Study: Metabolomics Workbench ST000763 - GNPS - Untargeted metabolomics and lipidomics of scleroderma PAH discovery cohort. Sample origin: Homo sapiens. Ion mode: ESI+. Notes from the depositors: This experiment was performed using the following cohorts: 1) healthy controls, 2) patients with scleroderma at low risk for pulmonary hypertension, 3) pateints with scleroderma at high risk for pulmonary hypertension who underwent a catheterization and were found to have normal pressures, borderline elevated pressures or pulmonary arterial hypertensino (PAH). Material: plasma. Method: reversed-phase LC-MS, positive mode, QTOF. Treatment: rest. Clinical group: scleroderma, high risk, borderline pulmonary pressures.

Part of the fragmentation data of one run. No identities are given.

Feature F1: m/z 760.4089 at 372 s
1. 86.0982: 2
2. 125.0004: 6
3. 184.0730: 100
4. 185.0760: 48
5. 186.0778: 23
6. 758.1451: 8

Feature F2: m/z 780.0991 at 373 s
1. 146.9812: 8
2. 184.0729: 63
3. 185.0770: 6
4. 575.5023: 16
5. 597.4847: 73
6. 721.4766: 99
7. 758.5658: 57
8. 759.5712: 100
9. 760.5740: 48

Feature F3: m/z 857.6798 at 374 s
1. 184.0730: 11
2. 758.5657: 100

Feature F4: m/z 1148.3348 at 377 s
1. 184.0737: 7
2. 597.4868: 2
3. 721.4797: 9
4. 731.5931: 2
5. 754.5893: 2
6. 758.5659: 75
7. 759.5693: 7
8. 772.6011: 4
9. 780.5491: 100
10. 781.5392: 4
11. 808.5892: 8
12. 1148.3331: 42

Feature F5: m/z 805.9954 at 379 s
1. 184.0728: 93
2. 185.0781: 4
3. 601.5153: 3
4. 622.4868: 5
5. 623.4966: 21
6. 746.4764: 3
7. 747.4916: 24
8. 747.5685: 2
9. 780.5267: 3
10. 784.5798: 69
11. 785.5847: 100
12. 786.5898: 36
13. 803.9952: 2

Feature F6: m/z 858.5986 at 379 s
1. 184.0726: 15
2. 758.5625: 3
3. 759.5660: 12
4. 785.5840: 2
5. 858.5958: 100

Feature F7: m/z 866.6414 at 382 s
1. 184.0736: 11
2. 808.5844: 100
3. 866.6303: 27

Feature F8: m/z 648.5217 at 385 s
1. 184.0668: 4
2. 285.2457: 15
3. 336.2312: 4
4. 337.2723: 100
5. 339.2824: 24
6. 351.2597: 5
7. 364.2601: 5
8. 364.2789: 3
9. 365.2763: 6
10. 379.2812: 6
11. 613.4838: 76
12. 631.4927: 24
13. 631.5238: 5
14. 648.5139: 64

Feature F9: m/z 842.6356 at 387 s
1. 184.0736: 12
2. 784.5838: 100
3. 842.6347: 19

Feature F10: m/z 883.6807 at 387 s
1. 184.0732: 10
2. 784.5823: 100
3. 796.5862: 2

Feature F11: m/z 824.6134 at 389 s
1. 184.0731: 21
2. 766.5718: 100
3. 824.6113: 84

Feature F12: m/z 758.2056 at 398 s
1. 124.9995: 3
2. 184.0732: 100
3. 185.0763: 6

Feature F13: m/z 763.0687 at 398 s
1. 124.9998: 5
2. 184.0732: 100
3. 185.0765: 30
4. 186.0775: 13

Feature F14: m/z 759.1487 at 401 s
1. 124.9999: 3
2. 184.0730: 100
3. 185.0768: 12

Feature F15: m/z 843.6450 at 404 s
1. 184.0733: 23
2. 658.5827: 8
3. 760.5803: 100
4. 784.5357: 9
5. 785.5909: 19
6. 834.5995: 43
7. 835.6038: 29

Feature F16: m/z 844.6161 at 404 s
1. 184.0726: 13
2. 761.5903: 3
3. 786.5985: 100

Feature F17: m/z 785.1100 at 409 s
1. 125.0022: 3
2. 184.0730: 100
3. 185.0759: 11
4. 760.5824: 2
5. 760.6119: 2
6. 761.5787: 4
7. 766.6295: 3
8. 782.5529: 3
9. 783.5547: 2
10. 783.5903: 3

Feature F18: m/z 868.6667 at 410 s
1. 184.0726: 12
2. 584.3026: 2
3. 810.5988: 100

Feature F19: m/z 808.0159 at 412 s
1. 184.0730: 60
2. 185.0780: 7
3. 603.5327: 4
4. 625.5158: 17
5. 749.5047: 18
6. 786.5975: 80
7. 787.6009: 100
8. 788.6066: 43

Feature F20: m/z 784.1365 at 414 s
1. 125.0002: 2
2. 184.0729: 100
3. 185.0768: 7
4. 758.5923: 5
5. 774.5862: 2

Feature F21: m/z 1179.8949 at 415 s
1. 184.0721: 8
2. 769.5579: 2
3. 782.6077: 2
4. 786.6011: 100
5. 787.6053: 56
6. 788.6110: 4
7. 808.5756: 5
8. 809.5760: 4

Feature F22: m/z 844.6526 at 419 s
1. 184.0730: 12
2. 604.5363: 2
3. 745.5659: 3
4. 786.5986: 100
5. 844.6422: 31

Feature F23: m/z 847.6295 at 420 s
1. 184.0727: 12
2. 185.0759: 1
3. 664.5205: 1
4. 746.6044: 1
5. 748.5908: 1
6. 760.5859: 8
7. 774.5913: 1
8. 787.5972: 1
9. 788.5338: 1
10. 788.6127: 1
11. 789.6100: 11
12. 808.5906: 1
13. 834.5905: 1
14. 847.6381: 100

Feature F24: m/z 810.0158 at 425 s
1. 124.9997: 2
2. 184.0730: 100
3. 185.0793: 3
4. 604.5406: 2
5. 626.5190: 12
6. 750.5085: 14
7. 759.6391: 2
8. 787.5884: 2
9. 791.6309: 2
10. 807.0945: 2

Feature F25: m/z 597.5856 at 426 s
1. 252.2679: 5
2. 264.2682: 51
3. 282.2816: 7
4. 504.5138: 3
5. 516.5106: 11
6. 534.5236: 100
7. 552.5344: 42
8. 597.5847: 6

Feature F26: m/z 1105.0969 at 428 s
1. 264.2693: 10
2. 265.2739: 4
3. 516.5085: 5
4. 517.5208: 6
5. 534.5234: 97
6. 535.5270: 100
7. 552.5339: 48
8. 553.5363: 48

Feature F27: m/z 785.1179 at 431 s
1. 184.0737: 100
2. 601.5211: 3
3. 725.5065: 4
4. 762.5999: 3
5. 767.6409: 5
6. 783.1339: 3

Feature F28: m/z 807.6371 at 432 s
1. 184.0735: 4
2. 185.0750: 1
3. 579.5323: 13
4. 624.5682: 13
5. 666.5573: 1
6. 720.5530: 10
7. 748.5596: 21
8. 807.6305: 100

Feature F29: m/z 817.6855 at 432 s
1. 184.0731: 100
2. 185.0727: 4
3. 186.0768: 3
4. 465.3454: 13
5. 610.5939: 3
6. 634.6133: 10
7. 637.5730: 3
8. 758.6053: 19
9. 759.5713: 29
10. 759.6356: 63
11. 761.5828: 28
12. 799.6684: 8

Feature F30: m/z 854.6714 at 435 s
1. 184.0729: 12
2. 219.1744: 19
3. 784.5183: 5
4. 796.6169: 100

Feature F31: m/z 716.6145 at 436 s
1. 100.1138: 28
2. 293.2867: 8
3. 321.2105: 12
4. 322.2081: 7
5. 339.2904: 62
6. 378.2816: 25
7. 413.7861: 11
8. 462.2985: 10
9. 506.3597: 16
10. 507.3664: 9
11. 575.5363: 15
12. 609.2474: 6
13. 698.5372: 8
14. 716.6153: 100

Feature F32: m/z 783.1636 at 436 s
1. 86.0983: 8
2. 184.0731: 100
3. 185.0771: 8
4. 641.5377: 12

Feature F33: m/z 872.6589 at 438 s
1. 184.0735: 15
2. 219.1757: 3
3. 220.1784: 1
4. 439.2707: 1
5. 785.6492: 4
6. 788.6086: 1
7. 789.6165: 10
8. 814.6278: 35
9. 855.6068: 2
10. 872.6512: 100

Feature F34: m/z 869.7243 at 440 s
1. 184.0736: 18
2. 811.5996: 10
3. 811.6680: 100
4. 869.7154: 15

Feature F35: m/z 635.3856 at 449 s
1. 159.0775: 13
2. 215.0867: 11
3. 215.1422: 18
4. 253.1203: 16
5. 287.2362: 10
6. 313.2721: 43
7. 314.2778: 43
8. 340.2974: 13
9. 361.2658: 11
10. 579.3206: 29
11. 600.4975: 18
12. 618.5021: 11
13. 618.5295: 23
14. 635.3837: 100

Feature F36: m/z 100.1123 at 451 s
1. 53.0418: 4
2. 55.0580: 100
3. 83.0882: 72
4. 100.1150: 58

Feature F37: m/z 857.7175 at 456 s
1. 184.0733: 17
2. 799.6671: 100
3. 857.7138: 37

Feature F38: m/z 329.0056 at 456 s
1. 98.9850: 100
2. 174.9899: 54
3. 176.9892: 16
4. 250.9898: 9
5. 251.0021: 6
6. 252.9947: 47
7. 253.0076: 12

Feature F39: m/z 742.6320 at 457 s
1. 74.0999: 3
2. 100.1152: 15
3. 184.0735: 100
4. 337.2745: 11
5. 406.3074: 16
6. 601.5118: 18
7. 601.5464: 15
8. 627.5237: 15
9. 689.4944: 16
10. 707.5093: 72
11. 742.6422: 50

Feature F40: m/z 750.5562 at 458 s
1. 88.1123: 9
2. 184.0718: 22
3. 185.0755: 7
4. 186.0782: 3
5. 361.2770: 2
6. 390.2834: 2
7. 551.3485: 3
8. 609.5241: 3
9. 663.4250: 1
10. 750.5566: 100

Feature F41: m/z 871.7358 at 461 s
1. 184.0728: 16
2. 813.6829: 100
3. 871.7352: 15

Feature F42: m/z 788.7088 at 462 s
1. 125.0002: 5
2. 184.0727: 100
3. 185.0759: 38
4. 770.6597: 16
5. 786.1523: 6

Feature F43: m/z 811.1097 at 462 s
1. 184.0724: 28
2. 605.6046: 3
3. 626.5784: 9
4. 627.5845: 68
5. 628.5675: 3
6. 750.5667: 7
7. 751.5784: 100
8. 752.5769: 7
9. 776.5974: 2
10. 786.6134: 3
11. 787.6461: 4
12. 808.0599: 3
13. 808.5898: 3

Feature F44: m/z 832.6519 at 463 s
1. 184.0725: 7
2. 592.5673: 1
3. 612.6057: 3
4. 630.6204: 4
5. 649.5264: 1
6. 652.6247: 5
7. 670.6343: 13
8. 691.5971: 2
9. 733.5820: 1
10. 772.5418: 1
11. 773.5027: 2
12. 774.6363: 24
13. 803.1147: 3
14. 832.6578: 100

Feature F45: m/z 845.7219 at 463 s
1. 184.0734: 17
2. 787.5932: 2
3. 787.6666: 100
4. 845.7162: 23

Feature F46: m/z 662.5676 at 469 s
1. 175.1489: 3
2. 271.2449: 5
3. 289.2494: 5
4. 313.2639: 3
5. 313.2736: 5
6. 337.2816: 14
7. 339.2874: 40
8. 363.2935: 27
9. 365.3011: 9
10. 626.5849: 14
11. 627.5333: 60
12. 644.5960: 8
13. 645.5490: 51
14. 662.5747: 100

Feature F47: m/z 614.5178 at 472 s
1. 100.1132: 19
2. 313.2733: 9
3. 314.2762: 11
4. 315.2762: 9
5. 339.2873: 9
6. 340.2917: 14
7. 341.2943: 14
8. 453.4028: 3
9. 579.3701: 6
10. 579.5237: 56
11. 597.3895: 3
12. 597.5240: 4
13. 597.5476: 5
14. 614.5209: 100

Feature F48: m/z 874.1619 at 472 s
1. 184.0736: 36
2. 652.6037: 7
3. 653.6136: 14
4. 690.5846: 9
5. 776.5925: 18
6. 813.6830: 12
7. 814.6743: 10
8. 815.6981: 100
9. 816.6717: 6
10. 835.6561: 57
11. 836.6703: 16
12. 836.6995: 10
13. 844.1511: 24
14. 874.1543: 68

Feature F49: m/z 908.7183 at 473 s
1. 184.0726: 9
2. 490.3550: 2
3. 764.5977: 4
4. 823.6653: 11
5. 826.6782: 2
6. 848.6490: 2
7. 850.6667: 100
8. 908.7063: 26

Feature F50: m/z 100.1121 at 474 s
1. 53.0424: 5
2. 55.0582: 100
3. 83.0878: 72
4. 100.1141: 59

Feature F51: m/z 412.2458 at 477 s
1. 55.0561: 5
2. 83.0888: 16
3. 100.1129: 90
4. 149.0186: 3
5. 184.0721: 6
6. 325.2849: 5
7. 412.2506: 100

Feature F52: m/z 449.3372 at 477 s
1. 59.0633: 93
2. 237.0019: 3
3. 350.2022: 16
4. 350.3317: 20
5. 350.3441: 4
6. 410.3067: 7
7. 411.3130: 2
8. 411.3286: 9
9. 419.3271: 7
10. 420.3039: 11
11. 420.3320: 9
12. 428.8158: 7
13. 449.3341: 100

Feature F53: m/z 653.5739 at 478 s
1. 59.0631: 31
2. 264.2722: 2
3. 265.2689: 2
4. 310.3277: 1
5. 356.2859: 2
6. 380.2767: 1
7. 576.5746: 5
8. 577.5850: 5
9. 594.5644: 6
10. 618.5584: 3
11. 635.6080: 2
12. 635.6274: 5
13. 653.5828: 100

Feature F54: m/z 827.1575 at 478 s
1. 125.0032: 1
2. 184.0728: 24
3. 392.3994: 1
4. 600.6110: 1
5. 613.6178: 1
6. 630.6198: 2
7. 631.6208: 2
8. 642.6121: 2
9. 643.6074: 5
10. 766.6027: 1
11. 767.5969: 7
12. 797.6252: 4
13. 808.6992: 3
14. 827.1582: 100

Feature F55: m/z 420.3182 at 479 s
1. 162.9501: 14
2. 222.0163: 8
3. 250.2577: 8
4. 264.2638: 10
5. 288.1963: 3
6. 296.9977: 8
7. 312.9993: 15
8. 325.0455: 14
9. 337.0864: 3
10. 361.2192: 3
11. 403.1527: 7
12. 403.2396: 4
13. 411.3164: 21
14. 420.3211: 100

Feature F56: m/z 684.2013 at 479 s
1. 73.0494: 1
2. 147.0642: 2
3. 207.0320: 3
4. 221.0839: 6
5. 266.9985: 3
6. 281.0512: 4
7. 295.1046: 1
8. 324.9901: 1
9. 341.0172: 21
10. 355.0696: 13
11. 400.9837: 2
12. 429.0867: 31
13. 489.0518: 1
14. 684.2019: 100

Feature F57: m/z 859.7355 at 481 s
1. 184.0727: 18
2. 801.6815: 100
3. 859.7260: 27

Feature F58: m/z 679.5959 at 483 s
1. 59.0635: 96
2. 60.0670: 3
3. 262.2510: 5
4. 579.5816: 4
5. 580.5908: 10
6. 602.5872: 13
7. 603.5887: 13
8. 620.6016: 4
9. 621.6012: 3
10. 679.5933: 100

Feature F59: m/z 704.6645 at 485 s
1. 59.0636: 12
2. 184.0742: 3
3. 262.2545: 1
4. 603.5740: 1
5. 628.6058: 4
6. 646.5997: 1
7. 704.6666: 100

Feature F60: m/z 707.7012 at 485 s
1. 88.1142: 17
2. 236.2348: 4
3. 262.2522: 14
4. 264.2700: 11
5. 278.2858: 15
6. 560.5922: 4
7. 572.5728: 9
8. 584.5830: 11
9. 590.5877: 100
10. 602.5822: 48
11. 608.5928: 32
12. 620.5787: 9
13. 620.6154: 5
14. 707.7007: 86

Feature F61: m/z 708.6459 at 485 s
1. 88.0774: 4
2. 88.1139: 11
3. 100.1137: 14
4. 278.2887: 3
5. 495.2761: 4
6. 551.3308: 4
7. 591.5958: 33
8. 603.5867: 17
9. 607.3946: 9
10. 608.5886: 5
11. 609.6018: 12
12. 621.6009: 6
13. 663.4493: 14
14. 708.6525: 100

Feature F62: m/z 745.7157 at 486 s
1. 262.2526: 11
2. 264.2689: 9
3. 610.5922: 8
4. 628.6024: 100
5. 646.6118: 36
6. 745.7140: 32

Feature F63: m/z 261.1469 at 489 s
1. 98.9776: 100
2. 99.9802: 31
3. 140.0034: 32
4. 141.0060: 24
5. 141.0487: 22
6. 158.9950: 16
7. 159.0085: 5
8. 159.0346: 24
9. 160.0016: 22
10. 160.0354: 18
11. 160.0473: 9
12. 201.0592: 12
13. 220.0629: 11

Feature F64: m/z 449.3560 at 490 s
1. 59.0636: 100
2. 81.0738: 3
3. 84.0832: 8
4. 100.1107: 4
5. 350.3427: 23
6. 350.3647: 4
7. 366.2503: 9
8. 389.2630: 5
9. 410.3304: 20
10. 419.3022: 5
11. 419.3411: 46
12. 428.8143: 7
13. 428.8353: 12

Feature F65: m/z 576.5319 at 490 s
1. 177.1143: 3
2. 235.1314: 1
3. 255.1571: 4
4. 559.3611: 3
5. 559.3788: 3
6. 559.3961: 5
7. 576.5298: 100

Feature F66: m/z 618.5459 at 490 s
1. 88.0783: 47
2. 100.1074: 15
3. 250.2534: 42
4. 251.2634: 23
5. 252.2493: 10
6. 264.2612: 23
7. 265.2669: 16
8. 268.2540: 5
9. 600.5742: 20
10. 600.5949: 20
11. 618.5538: 100

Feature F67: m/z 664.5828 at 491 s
1. 264.2688: 13
2. 337.2714: 10
3. 339.2879: 25
4. 341.3060: 9
5. 363.2927: 6
6. 365.3085: 5
7. 367.3192: 11
8. 565.5659: 9
9. 608.3778: 6
10. 628.5977: 14
11. 629.5410: 90
12. 646.6116: 57
13. 647.5581: 17
14. 664.5819: 100

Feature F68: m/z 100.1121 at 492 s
1. 53.0417: 5
2. 55.0579: 100
3. 83.0879: 70
4. 100.1147: 58

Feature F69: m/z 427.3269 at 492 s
1. 100.1122: 2
2. 101.1161: 2
3. 118.9201: 2
4. 162.9484: 13
5. 166.0648: 1
6. 184.0743: 4
7. 222.0203: 5
8. 264.2675: 11
9. 295.2039: 3
10. 308.2180: 4
11. 376.4033: 2
12. 406.3342: 4
13. 418.3185: 26
14. 427.3277: 100

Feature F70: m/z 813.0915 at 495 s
1. 184.0729: 12
2. 252.2715: 2
3. 264.2700: 28
4. 602.6279: 3
5. 614.6241: 11
6. 616.6428: 2
7. 632.6310: 42
8. 633.6385: 3
9. 650.6415: 5
10. 794.6835: 100
11. 795.6934: 6

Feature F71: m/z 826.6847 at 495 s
1. 184.0729: 28
2. 654.6165: 9
3. 685.5977: 2
4. 767.6096: 2
5. 768.5820: 3
6. 778.6052: 21
7. 815.6990: 100
8. 816.6912: 2

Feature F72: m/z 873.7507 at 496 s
1. 184.0732: 16
2. 786.5995: 2
3. 815.6992: 100
4. 873.7504: 24

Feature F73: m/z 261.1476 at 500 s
1. 98.9766: 100
2. 99.9777: 38
3. 140.0013: 11
4. 141.0081: 34
5. 159.0317: 16
6. 160.0018: 14
7. 160.0380: 26
8. 184.0988: 12
9. 200.0570: 13
10. 201.0618: 14
11. 201.0706: 22
12. 219.0565: 10
13. 220.0446: 17
14. 261.1449: 25

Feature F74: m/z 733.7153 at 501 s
1. 184.0731: 4
2. 250.2544: 4
3. 262.2526: 17
4. 280.2638: 3
5. 598.5889: 5
6. 616.6016: 100
7. 634.6097: 34
8. 733.7165: 30

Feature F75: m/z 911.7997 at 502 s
1. 184.0741: 3
2. 264.2692: 10
3. 614.6204: 9
4. 616.6429: 4
5. 632.6341: 35
6. 650.6456: 5
7. 792.6253: 6
8. 794.6861: 100
9. 812.6959: 41
10. 851.7050: 20
11. 852.6487: 4
12. 853.6854: 29
13. 900.6780: 2
14. 911.7950: 55

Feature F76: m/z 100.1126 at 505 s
1. 53.0422: 4
2. 55.0579: 100
3. 83.0876: 71
4. 100.1140: 57

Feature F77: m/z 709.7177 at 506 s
1. 88.1134: 22
2. 236.2374: 6
3. 254.2504: 2
4. 264.2692: 7
5. 586.5911: 5
6. 604.6021: 72
7. 610.6153: 7
8. 622.6100: 25
9. 709.7153: 100

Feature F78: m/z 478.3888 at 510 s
1. 88.0768: 16
2. 88.1131: 100
3. 427.8324: 2
4. 478.3845: 81

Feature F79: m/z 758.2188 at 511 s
1. 147.0663: 2
2. 184.0741: 4
3. 207.0334: 2
4. 221.0837: 3
5. 266.9991: 1
6. 281.0500: 13
7. 326.9763: 1
8. 341.0164: 8
9. 355.0721: 5
10. 415.0424: 4
11. 429.0883: 8
12. 503.1087: 10
13. 755.8066: 1
14. 758.2226: 100

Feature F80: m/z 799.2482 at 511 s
1. 59.0622: 12
2. 184.0655: 9
3. 441.3353: 6
4. 782.5545: 6
5. 799.2504: 100

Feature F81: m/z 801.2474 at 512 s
1. 59.0622: 13
2. 184.0723: 100
3. 219.1860: 3

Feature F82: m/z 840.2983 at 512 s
1. 100.1109: 4
2. 184.0710: 12
3. 670.6230: 11
4. 763.5343: 12
5. 779.1115: 12
6. 780.5409: 32
7. 781.6407: 16
8. 782.5940: 12
9. 810.0487: 16
10. 840.3080: 100

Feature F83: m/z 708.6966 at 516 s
1. 59.0635: 10
2. 88.1146: 1
3. 386.3385: 1
4. 495.2563: 2
5. 632.6230: 1
6. 645.6191: 1
7. 645.6397: 5
8. 663.4453: 3
9. 667.3591: 1
10. 673.5554: 1
11. 691.4953: 1
12. 691.5955: 1
13. 706.4567: 1
14. 708.6930: 100

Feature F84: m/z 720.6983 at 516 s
1. 59.0635: 7
2. 184.0724: 2
3. 282.2841: 1
4. 369.3500: 1
5. 579.5332: 15
6. 603.6099: 1
7. 605.5403: 1
8. 619.6229: 4
9. 621.6306: 2
10. 633.6315: 1
11. 644.6367: 3
12. 720.6948: 100

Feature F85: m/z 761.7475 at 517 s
1. 184.0733: 13
2. 185.0747: 3
3. 264.2684: 11
4. 278.2852: 5
5. 282.2795: 2
6. 626.6223: 7
7. 644.6309: 100
8. 662.6395: 34
9. 744.5574: 2
10. 761.7465: 25

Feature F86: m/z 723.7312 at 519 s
1. 88.1135: 30
2. 250.2532: 3
3. 264.2691: 11
4. 282.2781: 2
5. 369.3527: 2
6. 370.3566: 2
7. 588.6103: 2
8. 600.6078: 6
9. 606.6196: 5
10. 618.6188: 67
11. 624.6279: 33
12. 636.6276: 28
13. 723.7326: 100

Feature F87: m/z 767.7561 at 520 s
1. 88.1135: 10
2. 132.1382: 37
3. 184.0722: 5
4. 282.2781: 3
5. 300.2896: 3
6. 308.2941: 10
7. 309.2986: 7
8. 361.2740: 5
9. 362.2750: 5
10. 650.6453: 35
11. 668.6553: 100
12. 685.6434: 3
13. 708.5162: 3
14. 767.7566: 48

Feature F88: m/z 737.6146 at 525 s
1. 59.0633: 2
2. 88.1138: 13
3. 264.2702: 2
4. 278.2843: 5
5. 284.2959: 3
6. 354.3739: 2
7. 579.5361: 6
8. 614.6254: 3
9. 620.6338: 54
10. 632.6342: 32
11. 638.6438: 100
12. 650.6417: 12
13. 702.5798: 6
14. 737.6203: 41

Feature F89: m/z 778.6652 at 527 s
1. 100.1131: 3
2. 193.0173: 2
3. 221.0481: 12
4. 237.0419: 2
5. 461.2942: 5
6. 473.3300: 18
7. 491.3426: 2
8. 713.5707: 2
9. 725.6078: 8
10. 731.5870: 2
11. 743.6222: 62
12. 760.6580: 2
13. 761.6315: 7
14. 778.6581: 100

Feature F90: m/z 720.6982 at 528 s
1. 59.0637: 6
2. 184.0725: 10
3. 337.2723: 7
4. 369.3469: 16
5. 423.3844: 8
6. 579.5338: 86
7. 603.6302: 8
8. 605.5455: 8
9. 621.6355: 25
10. 672.6133: 5
11. 685.5830: 7
12. 702.6788: 5
13. 718.2582: 4
14. 720.6952: 100

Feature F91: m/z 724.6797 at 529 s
1. 74.0980: 25
2. 100.1129: 21
3. 264.2678: 18
4. 265.2694: 10
5. 361.2749: 7
6. 369.3486: 8
7. 432.3500: 8
8. 615.6296: 12
9. 632.6219: 11
10. 633.6352: 100
11. 651.6440: 38
12. 689.6169: 4
13. 707.5046: 11
14. 724.6828: 77
